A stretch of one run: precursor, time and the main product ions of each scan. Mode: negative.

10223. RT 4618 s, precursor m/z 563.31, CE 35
269.09 94
270.13 4
311.08 2
431.23 19
443.11 3
503.32 100
519.29 2

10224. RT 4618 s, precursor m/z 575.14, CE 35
457.33 3
487.01 2
501.23 19
519.12 6
528.93 3
531.06 100

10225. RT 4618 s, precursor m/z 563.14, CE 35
269.09 100
311.20 5
431.14 17
443.25 3
502.55 7
503.29 77
517.18 3
543.02 2

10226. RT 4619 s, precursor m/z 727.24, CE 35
342.26 14
396.12 27
400.47 15
489.99 20
501.19 100
502.26 73
533.06 16
537.46 14
551.21 56
552.16 45
622.79 14
626.07 15
638.57 19
681.36 19
682.50 29
684.54 22
690.48 13
713.62 17

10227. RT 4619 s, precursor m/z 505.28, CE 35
145.03 6
277.33 3
285.30 2
413.25 54
431.27 100
459.08 2

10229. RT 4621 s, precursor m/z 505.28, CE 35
145.05 8
413.39 54
431.29 100
459.31 2
461.28 4

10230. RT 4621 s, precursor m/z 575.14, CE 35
457.21 3
486.83 5
501.16 21
519.09 7
530.58 15
531.20 100

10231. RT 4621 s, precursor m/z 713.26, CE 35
280.19 5
344.50 4
369.22 11
383.25 7
457.35 4
459.27 21
460.01 6
461.09 5
477.40 5
505.24 80
518.68 9
519.40 24
523.24 5
537.33 100
538.22 8
551.32 5
628.81 6
698.29 15

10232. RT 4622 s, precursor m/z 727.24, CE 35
254.21 11
370.90 17
396.32 15
409.42 11
463.13 12
501.12 83
502.26 100
519.17 28
520.23 30
533.11 56
551.30 54
552.25 64
582.36 23
613.71 18
681.58 28
682.64 14
683.74 22
710.26 30

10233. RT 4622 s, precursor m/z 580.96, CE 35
269.10 56
280.89 99
329.42 22
331.03 21
381.09 87
408.29 25
412.51 22
464.28 30
487.32 41
489.27 43
533.92 33
534.82 87
536.40 87
537.33 37
544.38 19
545.32 32
547.41 24
562.68 100

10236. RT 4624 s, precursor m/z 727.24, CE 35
235.16 11
309.00 24
341.05 10
353.95 27
372.22 12
457.29 18
501.12 74
502.15 77
519.40 19
520.48 15
533.75 14
551.20 90
552.15 100
613.15 11
645.64 23
682.29 62
709.15 17
709.98 33

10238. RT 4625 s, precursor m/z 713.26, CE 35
368.97 19
459.21 44
460.38 13
500.68 5
505.27 56
519.06 26
537.35 100
538.40 5
605.17 8
609.08 7
666.36 7
667.23 13
668.52 6
669.37 8
683.11 6
684.99 5
693.41 10
698.29 16

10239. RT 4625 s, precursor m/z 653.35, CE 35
389.70 4
399.28 8
417.36 4
469.75 3
509.23 4
522.06 5
563.41 3
567.56 5
569.24 4
606.56 4
607.28 11
608.93 17
609.55 24
615.19 7
625.08 6
634.61 21
635.47 100
644.25 5

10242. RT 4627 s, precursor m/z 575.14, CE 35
457.28 5
486.84 2
500.70 5
501.35 17
506.37 7
519.11 9
529.05 2
530.28 8
531.07 100
555.04 2

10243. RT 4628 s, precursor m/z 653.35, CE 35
211.18 8
223.09 3
262.79 3
338.63 2
399.13 7
417.40 12
447.20 5
509.14 5
548.57 2
560.93 2
606.78 4
609.29 13
612.58 5
623.88 3
635.38 100

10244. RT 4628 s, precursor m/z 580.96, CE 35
255.32 15
280.98 20
331.09 77
381.02 100
391.95 18
407.20 14
427.61 14
431.10 22
461.94 15
503.34 21
504.25 14
520.24 15
535.20 38
536.57 15
537.68 14
551.03 18
552.12 16
563.29 84

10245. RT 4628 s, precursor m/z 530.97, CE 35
169.02 18
281.09 30
304.20 18
309.00 17
331.00 33
359.24 22
381.04 34
404.44 29
457.21 48
475.19 39
485.10 22
486.04 17
487.04 37
494.22 50
501.26 100
513.33 28
516.92 22
519.08 54

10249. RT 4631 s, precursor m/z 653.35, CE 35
211.25 4
355.33 3
399.28 11
417.41 7
448.59 3
459.13 5
501.20 2
508.97 3
606.91 4
608.39 5
609.32 9
635.47 100

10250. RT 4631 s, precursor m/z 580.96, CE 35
169.08 27
280.99 20
318.99 22
331.14 22
333.26 20
371.39 20
380.97 100
444.10 17
469.72 17
470.42 17
496.73 36
497.72 34
502.69 23
503.32 19
508.04 21
523.10 33
536.50 72
563.05 84

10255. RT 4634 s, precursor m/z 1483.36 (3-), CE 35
1308.95 8
1309.76 8
1324.14 7
1365.29 4
1380.10 3
1443.98 10
1447.46 4
1448.25 13
1452.64 8
1454.02 100
1458.18 5
1458.79 24
1462.30 16
1463.03 16
1848.30 5
1964.46 10
1986.02 5
1986.75 9

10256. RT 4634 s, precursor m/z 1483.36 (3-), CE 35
1299.79 3
1309.19 4
1309.88 17
1324.30 9
1365.68 3
1442.44 4
1444.59 13
1448.31 18
1452.82 6
1453.70 8
1454.43 100
1459.06 27
1462.96 32
1468.79 6
1964.46 6
1965.20 6
1986.50 8
1987.28 8

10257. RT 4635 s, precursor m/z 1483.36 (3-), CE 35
1309.18 16
1323.51 5
1443.52 8
1444.27 6
1447.62 15
1448.57 3
1452.66 6
1453.80 100
1458.01 10
1458.73 19
1461.82 7
1462.56 26
1467.97 3
1468.57 5
1963.48 7
1964.29 7
1985.78 6
1986.66 8

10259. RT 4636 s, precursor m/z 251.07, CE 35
139.13 1
149.05 1
163.21 1
166.96 1
180.06 1
193.14 2
206.28 3
207.08 9
208.18 2
209.10 3
222.12 1
223.05 6
224.35 2
233.18 3
251.14 100

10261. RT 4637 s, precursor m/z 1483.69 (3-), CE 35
1309.10 13
1323.82 9
1365.07 5
1437.95 4
1443.86 12
1447.20 5
1447.90 15
1452.66 7
1453.82 100
1456.38 4
1457.91 5
1458.54 21
1462.47 28
1468.30 7
1847.97 5
1964.01 11
1964.81 4
1986.33 9

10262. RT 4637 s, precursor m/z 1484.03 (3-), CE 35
1309.33 13
1323.82 6
1324.50 3
1365.29 4
1443.99 13
1447.71 7
1448.43 8
1452.60 7
1454.00 100
1458.00 3
1458.81 24
1462.36 16
1463.10 12
1468.44 5
1848.43 4
1964.08 7
1964.94 7
1986.45 9

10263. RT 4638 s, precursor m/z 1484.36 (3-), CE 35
1299.54 3
1309.65 16
1324.25 10
1365.48 4
1438.51 3
1444.28 11
1448.34 13
1453.06 6
1453.69 8
1454.32 100
1458.95 23
1462.91 30
1468.68 7
1848.49 3
1964.52 9
1965.42 4
1986.54 8
1987.24 4

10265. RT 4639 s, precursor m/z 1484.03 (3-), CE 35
1309.34 16
1324.10 7
1438.10 3
1444.02 12
1447.75 8
1448.45 11
1452.51 8
1453.38 9
1454.06 100
1456.64 4
1458.02 4
1458.80 25
1462.63 33
1468.43 9
1848.90 4
1963.86 6
1964.86 7
1986.44 9

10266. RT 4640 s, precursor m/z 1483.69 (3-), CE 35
1309.18 15
1323.62 6
1341.50 2
1379.60 3
1437.98 3
1443.69 13
1447.80 16
1452.54 9
1453.74 100
1456.51 5
1458.34 28
1462.39 33
1468.16 7
1848.47 4
1954.98 2
1963.50 2
1964.33 9
1986.01 7

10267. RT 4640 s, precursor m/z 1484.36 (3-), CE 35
1309.70 14
1324.29 6
1365.80 5
1444.15 12
1448.17 11
1448.83 7
1453.00 4
1453.64 4
1454.29 100
1456.94 4
1459.00 24
1463.03 30
1468.93 7
1848.53 3
1964.40 11
1965.38 7
1986.49 9
1987.28 4

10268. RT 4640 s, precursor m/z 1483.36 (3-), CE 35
1308.67 10
1309.29 6
1323.43 8
1364.74 5
1443.34 12
1447.00 6
1447.83 14
1452.54 21
1453.52 100
1457.84 19
1458.47 12
1462.22 29
1467.84 8
1962.88 7
1963.90 10
1985.13 5
1985.80 9
1986.48 5

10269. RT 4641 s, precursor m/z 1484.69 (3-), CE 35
1309.86 13
1324.40 7
1365.55 3
1438.46 3
1444.56 13
1448.42 11
1449.11 4
1453.42 10
1454.58 100
1457.28 4
1459.20 24
1462.55 3
1463.24 28
1469.00 6
1849.03 3
1964.57 4
1965.49 8
1987.38 8

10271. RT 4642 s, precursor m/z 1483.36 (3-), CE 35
1308.30 5
1309.19 12
1323.52 10
1364.79 5
1437.29 5
1443.46 11
1447.45 12
1452.15 10
1452.76 6
1453.49 100
1456.17 5
1458.11 26
1461.76 19
1462.37 15
1467.66 6
1963.84 9
1984.92 6
1985.92 6

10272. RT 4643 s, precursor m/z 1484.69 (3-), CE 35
1309.82 15
1324.25 6
1342.58 3
1365.61 3
1438.58 3
1442.60 2
1444.62 10
1448.54 14
1453.35 8
1454.55 100
1457.33 3
1459.20 27
1463.24 30
1469.04 7
1849.36 4
1964.60 4
1965.44 7
1987.23 10

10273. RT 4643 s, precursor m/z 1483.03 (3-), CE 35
1308.38 15
1309.01 6
1323.25 6
1364.67 3
1437.44 4
1443.38 15
1446.65 6
1447.50 7
1451.72 9
1453.14 100
1456.18 4
1457.69 22
1458.32 5
1461.84 31
1467.57 5
1847.57 5
1963.11 4
1985.42 7

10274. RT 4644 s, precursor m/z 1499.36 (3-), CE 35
454.31 8
607.46 12
1152.39 12
1268.71 16
1470.15 92
1478.23 100
1484.32 66
1499.01 23
1987.33 23

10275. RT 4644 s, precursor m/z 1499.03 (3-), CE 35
1468.77 100
1478.14 34
1480.06 58
1978.74 38

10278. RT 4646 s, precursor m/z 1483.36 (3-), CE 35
1308.58 8
1309.38 4
1323.57 5
1437.85 4
1443.20 10
1443.89 4
1447.02 4
1447.67 5
1452.13 8
1453.40 100
1458.13 24
1461.71 15
1462.34 17
1467.74 5
1468.36 4
1963.42 10
1964.36 4
1985.83 7

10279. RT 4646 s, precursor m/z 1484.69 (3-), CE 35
1299.89 3
1309.86 17
1324.67 5
1365.72 4
1438.56 2
1444.53 12
1448.69 14
1453.27 6
1454.60 100
1457.34 3
1459.23 23
1463.22 31
1469.19 7
1849.42 4
1965.03 8
1965.94 4
1987.09 8
1987.88 3

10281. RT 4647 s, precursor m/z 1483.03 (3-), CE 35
1269.97 3
1308.72 13
1323.13 4
1364.90 3
1437.51 4
1442.99 12
1447.13 16
1451.84 8
1453.18 100
1455.64 3
1456.99 3
1457.73 18
1458.38 5
1461.19 3
1461.83 23
1467.43 4
1963.07 8
1985.69 10

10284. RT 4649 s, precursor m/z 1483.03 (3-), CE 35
1308.65 12
1323.05 7
1437.13 4
1438.60 4
1443.00 12
1446.60 8
1447.20 18
1451.83 6
1452.99 100
1453.62 22
1457.51 12
1458.18 14
1461.11 9
1461.91 25
1467.29 4
1963.10 9
1985.16 8
1986.08 6

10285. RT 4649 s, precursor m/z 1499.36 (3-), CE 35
1468.52 100

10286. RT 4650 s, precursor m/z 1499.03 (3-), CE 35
1038.12 100
1161.49 35

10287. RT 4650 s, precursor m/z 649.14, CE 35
269.18 4
395.61 3
536.95 2
586.39 2
588.29 4
589.18 4
605.21 100
606.29 2
621.27 3
626.27 5
630.68 6
631.57 3

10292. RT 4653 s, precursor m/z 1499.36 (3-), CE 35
880.47 12
1364.24 8
1446.08 23
1480.54 20
1484.54 100

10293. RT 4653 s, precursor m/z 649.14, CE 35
243.12 4
301.32 3
501.49 2
524.93 2
543.08 3
556.83 5
559.30 3
589.20 3
602.91 3
603.86 3
605.27 100
612.59 5
614.58 4
631.27 7

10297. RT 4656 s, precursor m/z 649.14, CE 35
201.35 3
269.17 2
586.88 3
587.52 4
605.25 100
622.10 2
626.55 3
630.51 4

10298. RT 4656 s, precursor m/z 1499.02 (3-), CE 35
795.15 24
1446.31 27
1469.27 100

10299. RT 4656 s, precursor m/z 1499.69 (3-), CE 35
1321.37 28
1463.26 44
1472.78 100
1478.52 63

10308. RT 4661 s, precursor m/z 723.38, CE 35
255.18 6
256.32 5
279.25 3
391.30 2
397.11 11
484.65 3
550.57 3
590.72 3
593.16 3
603.77 3
638.86 3
640.94 3
651.29 3
662.93 3
677.24 100
679.15 16
704.70 9
705.35 6

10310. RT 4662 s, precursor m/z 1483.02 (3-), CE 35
1303.43 4
1309.31 18
1323.87 6
1377.26 5
1442.26 4
1443.93 18
1448.19 13
1452.60 6
1454.09 100
1455.01 4
1458.71 23
1462.48 28
1463.20 12
1468.21 6
1468.93 11
1847.98 5
1964.53 11
1986.29 7

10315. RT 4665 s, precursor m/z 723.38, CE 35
255.29 8
256.43 3
397.24 8
415.37 2
677.15 100
678.64 6
679.48 4
704.59 7

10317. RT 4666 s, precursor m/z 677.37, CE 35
235.06 8
253.15 2
279.29 10
323.04 2
397.19 100
407.44 3
415.11 51
417.34 2
592.94 4
612.90 6
617.12 6
623.31 3
631.21 6
639.12 4
642.42 2
645.19 3

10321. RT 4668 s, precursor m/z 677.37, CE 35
235.25 5
279.13 5
287.31 3
305.24 5
397.29 100
415.15 35
487.39 3
493.49 3
549.09 3
562.05 2
593.46 3
659.12 3

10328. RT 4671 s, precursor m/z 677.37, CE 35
234.97 11
253.04 2
279.30 3
287.23 4
295.41 3
305.16 5
397.07 100
415.20 38
491.36 2
493.33 2
601.42 5
617.39 2

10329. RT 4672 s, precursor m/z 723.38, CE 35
279.05 3
393.51 4
397.36 3
442.97 2
450.26 3
451.96 3
454.72 3
455.32 5
462.54 2
501.40 6
510.27 3
563.42 2
603.40 2
678.09 100
680.19 5
705.38 6

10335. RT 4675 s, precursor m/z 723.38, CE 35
256.36 8
279.39 4
280.45 4
393.27 5
397.15 14
453.46 6
455.25 5
555.60 5
559.20 3
592.87 5
661.97 10
664.23 12
677.42 20
678.28 100
680.35 15
687.17 6
688.35 9
703.93 4

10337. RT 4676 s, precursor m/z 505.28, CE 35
144.98 7
285.32 2
413.41 51
431.32 100

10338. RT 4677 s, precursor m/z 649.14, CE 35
311.54 2
501.20 3
549.16 3
564.25 3
566.88 3
574.93 5
581.12 2
588.01 3
603.24 6
605.18 100
610.96 3
621.36 4
630.85 5
631.49 6

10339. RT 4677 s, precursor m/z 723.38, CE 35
256.17 3
280.09 4
314.44 5
419.32 3
469.33 3
485.61 4
505.34 8
524.87 4
537.45 4
564.34 6
589.66 7
655.59 3
678.14 100
679.02 4
679.96 11
688.43 11
696.69 4
705.12 11

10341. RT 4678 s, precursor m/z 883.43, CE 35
275.05 14
293.15 19
529.38 15
545.21 13
558.15 11
571.33 11
607.64 20
651.33 100
660.36 14
747.11 14
761.52 11
765.59 15
803.40 12
823.51 24
837.12 11
839.76 12
847.22 13
865.61 20

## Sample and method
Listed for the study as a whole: Petroselinum crispum, blank sample
Acquired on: LTQ-FT (Thermo Fisher Scientific)
This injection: tissue: shoot; treatment: greenhouse grown, 15N labeled; organism: Petroselinum crispum; cultivar: Paramount
Study: LC-MS analysis of parsley
Accession: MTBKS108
